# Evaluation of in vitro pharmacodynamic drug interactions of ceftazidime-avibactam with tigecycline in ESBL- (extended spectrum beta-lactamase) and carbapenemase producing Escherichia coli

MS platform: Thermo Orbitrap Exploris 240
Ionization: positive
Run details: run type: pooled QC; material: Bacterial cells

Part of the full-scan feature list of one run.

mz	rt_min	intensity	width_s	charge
120.065	0.06	2.9e6	4	-
90.055	0.09	3.1e6	6	-
72.081	0.09	2.2e6	8	-
132.102	0.15	6.8e6	5	-
90.055	0.15	3.1e6	6	-
76.039	0.15	6.3e5	7	-
118.086	0.16	3.2e6	23	-
120.065	0.16	2.9e6	6	-
60.044	0.20	1.1e6	6	-
132.102	0.24	7.2e6	6	-
90.055	0.24	3.1e6	18	-
72.081	0.24	2.1e6	16	-
86.096	0.26	3.5e6	19	-
150.058	0.26	2.9e6	6	-
74.060	0.26	9.1e5	9	-
132.065	0.27	2.8e6	5	-
60.044	0.30	1.1e6	9	-
76.039	0.32	8.0e5	3	-
132.065	0.33	2.9e6	4	-
130.050	0.35	1.2e6	6	-
76.039	0.35	7.6e5	4	-
150.058	0.40	2.9e6	6	-
132.065	0.40	2.8e6	15	-
117.074	0.40	1.2e6	11	-
74.060	0.40	9.7e5	10	-
76.039	0.40	8.1e5	6	-
60.044	0.41	1.1e6	6	-
132.102	0.43	6.5e6	8	-
86.096	0.47	3.4e6	11	-
104.070	0.49	1.3e6	7	-
60.044	0.49	1.1e6	5	-
130.050	0.50	1.2e6	10	-
106.050	0.50	1.1e6	29	-
120.065	0.52	2.9e6	41	-
132.102	0.54	6.7e6	9	-
72.081	0.58	2.1e6	13	-
118.086	0.61	3.2e6	12	-
60.044	0.61	1.3e6	17	-
132.065	0.63	3.0e6	58	-
132.102	0.66	6.7e6	12	-
90.055	0.66	3.3e6	29	-
72.081	0.66	2.1e6	17	-
86.096	0.67	3.5e6	14	-
78.024	0.67	2.2e6	5	-
649.123	0.67	7.6e5	5	-
723.141	0.67	6.7e5	4	1
70.022	0.69	1.2e6	7	-
577.125	0.69	8.9e5	9	-
508.384	0.69	7.2e5	7	-
69.800	0.70	6.7e6	8	-
611.167	0.70	6.2e6	8	1
593.157	0.70	4.5e6	9	1
568.191	0.70	4.2e6	8	1
224.063	0.70	3.5e6	9	1
149.045	0.70	2.5e6	4	-
61.575	0.70	2.4e6	5	-
241.074	0.70	1.7e6	8	-
298.081	0.70	1.7e6	7	-
375.095	0.70	1.3e6	6	-
506.296	0.70	1.3e6	4	-
130.050	0.70	1.3e6	17	-
299.079	0.70	1.3e6	6	-
73.046	0.70	1.0e6	9	-
389.112	0.70	9.6e5	9	-
494.172	0.70	8.6e5	4	-
225.043	0.70	8.4e5	8	-
464.358	0.70	7.0e5	6	-
505.086	0.70	5.7e5	7	-
61.686	0.70	5.7e5	5	-
521.117	0.70	5.6e5	8	-
406.243	0.72	2.5e6	5	1
485.289	0.72	2.0e6	6	1
480.157	0.72	1.8e6	7	1
688.519	0.72	1.6e6	5	1
502.316	0.72	1.6e6	6	1
167.055	0.72	1.3e6	7	-
69.911	0.72	1.3e6	7	-
584.472	0.72	1.3e6	6	-
658.509	0.72	1.1e6	5	-
228.418	0.72	1.0e6	5	-
708.207	0.72	8.1e5	10	-
357.190	0.72	7.4e5	6	-
492.280	0.72	6.7e5	5	-
282.050	0.72	6.6e5	8	-
763.179	0.72	6.2e5	9	-
680.479	0.73	4.7e6	9	1
512.415	0.73	4.2e6	5	1
468.389	0.73	3.8e6	5	1
424.363	0.73	3.5e6	5	1
556.441	0.73	3.4e6	5	1
600.467	0.73	2.7e6	5	1
644.493	0.73	2.2e6	4	-
790.247	0.73	2.0e6	8	1
452.394	0.73	1.8e6	6	1
496.420	0.73	1.8e6	5	1
482.405	0.73	1.7e6	5	1
526.431	0.73	1.7e6	5	-
540.446	0.73	1.6e6	6	1
380.337	0.73	1.6e6	6	1
570.457	0.73	1.5e6	5	-
610.183	0.73	1.5e6	8	1
614.483	0.73	1.5e6	5	-
363.310	0.73	1.4e6	6	-
418.243	0.73	1.1e6	6	-
408.368	0.73	1.0e6	5	-
394.352	0.73	9.1e5	5	-
228.416	0.73	8.9e5	13	-
504.323	0.73	8.9e5	7	-
315.093	0.73	8.8e5	9	-
732.545	0.73	8.7e5	5	-
396.331	0.73	7.8e5	5	-
526.394	0.73	7.6e5	4	-
269.138	0.73	7.6e5	5	-
614.446	0.73	7.1e5	5	-
300.061	0.73	7.0e5	9	-
518.295	0.73	6.6e5	5	-
404.227	0.73	6.0e5	6	-
614.142	0.73	5.9e5	8	-
716.551	0.73	5.7e5	5	-
356.069	0.75	4.9e6	9	1
357.066	0.75	3.8e6	10	1
78.024	0.75	3.5e6	8	-
299.061	0.75	3.5e6	10	-
503.107	0.75	3.4e6	9	1
415.211	0.75	3.2e6	6	1
667.176	0.75	2.3e6	9	1
149.045	0.75	1.8e6	6	-
268.227	0.75	1.6e6	6	-
86.248	0.75	1.6e6	9	-
438.379	0.75	1.5e6	6	-
308.025	0.75	1.5e6	8	-
322.077	0.75	1.5e6	9	-
685.185	0.75	1.2e6	8	-
382.044	0.75	1.1e6	6	-
760.200	0.75	1.1e6	7	1
448.116	0.75	1.0e6	9	-
440.358	0.75	9.8e5	5	-
382.280	0.75	8.6e5	4	-
301.058	0.75	7.6e5	6	-
207.031	0.75	7.2e5	7	-
528.410	0.75	6.7e5	6	-
596.155	0.75	6.5e5	7	-
484.384	0.75	6.4e5	5	-
616.462	0.75	6.1e5	5	-
651.144	0.75	6.0e5	10	-
250.038	0.75	5.8e5	8	-
86.360	0.75	5.7e5	8	-
642.209	0.76	4.9e6	10	1
716.228	0.76	4.0e6	8	1
248.059	0.76	3.1e6	10	1
281.051	0.76	2.9e6	9	-
536.165	0.76	2.9e6	8	1
686.181	0.76	2.7e6	8	1
387.193	0.76	2.6e6	6	1
312.253	0.76	1.4e6	6	-
741.194	0.76	1.4e6	8	1
341.017	0.76	1.0e6	8	-
78.135	0.76	1.0e6	9	-
762.179	0.76	9.6e5	9	-
78.246	0.76	7.6e5	8	-
415.036	0.76	7.0e5	9	-
334.235	0.76	6.3e5	5	-
373.081	0.76	6.1e5	10	-
836.197	0.76	6.0e5	8	1
280.263	0.78	2.1e6	6	-
338.341	0.78	2.1e6	8	1
298.274	0.78	1.7e6	5	1
310.237	0.78	1.4e6	5	-
359.028	0.78	1.1e6	10	-
432.238	0.78	1.1e6	6	-
688.160	0.78	1.0e6	8	1
298.347	0.80	2.5e6	5	-
294.242	0.80	2.3e6	6	1
313.248	0.80	1.2e6	5	-
292.227	0.80	1.2e6	6	-
314.269	0.80	1.1e6	5	-
228.196	0.80	1.0e6	7	-
316.284	0.80	9.3e5	5	-
328.248	0.80	6.2e5	5	-
350.230	0.80	6.1e5	5	-
336.251	0.80	6.1e5	5	-
252.232	0.80	5.9e5	4	-
370.270	0.81	6.0e6	4	-
296.258	0.81	4.6e6	7	1
299.233	0.81	1.9e6	5	-
284.331	0.81	1.4e6	4	-
333.217	0.81	1.4e6	4	-
327.191	0.81	1.2e6	4	-
341.207	0.81	9.7e5	4	-
344.243	0.81	9.4e5	6	-
270.315	0.81	8.2e5	6	-
340.223	0.83	6.0e6	5	1
356.254	0.83	4.8e6	4	-
368.254	0.83	3.2e6	3	-
305.186	0.83	2.8e6	4	-
354.238	0.83	2.8e6	5	-
261.160	0.83	1.7e6	4	-
325.176	0.83	1.7e6	3	-
331.201	0.83	1.6e6	4	-
181.133	0.83	9.6e5	6	-
